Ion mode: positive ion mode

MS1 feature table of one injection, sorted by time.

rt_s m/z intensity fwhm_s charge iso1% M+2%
6 185.991 1.9e1 6 - - -
6 186.956 1.5e1 5 - - -
6 158.006 1.3e1 6 - - -
7 186.966 2.1e1 11 - - -
8 158.967 6.1e1 29 - - -
14 142.972 1.6e1 8 - - -
14 128.957 3.2e1 9 - - -
17 145.939 2.0e1 4 - - -
17 142.968 1.8e1 5 - - -
18 155.009 2.9e1 5 - - -
18 149.049 1.1e1 2 - - -
19 139.973 1.4e1 4 - - -
20 155.006 2.2e1 7 - - -
20 142.973 1.3e1 5 - - -
21 143.964 2.1e1 14 - - -
21 117.937 1.4e1 5 - - -
25 128.954 2.6e1 13 - - -
25 102.093 1.6e1 27 - - -
26 143.965 2.4e1 6 - - -
26 186.962 2.3e1 13 - - -
26 145.938 1.6e1 6 - - -
26 118.952 1.4e1 5 - - -
26 185.991 1.2e1 4 - - -
28 117.941 1.8e1 4 - - -
32 143.967 1.9e1 3 - - -
34 163.946 1.1e1 4 - - -
36 185.991 1.2e1 3 - - -
37 114.075 1.1e1 7 - - -
37 145.936 1.7e1 4 - - -
38 114.970 1.2e1 3 - - -
38 158.001 1.2e1 3 - - -
39 155.010 2.3e1 3 - - -
40 146.171 3.2e1 4 - - -
41 146.168 3.9e1 3 - - -
42 103.559 1.5e1 4 - - -
42 556.869 5.7e1 3 - - -
42 131.041 4.8e1 5 - - -
42 900.797 3.4e1 2 - - -
42 189.105 3.1e1 3 - - -
42 901.787 2.8e1 3 - - -
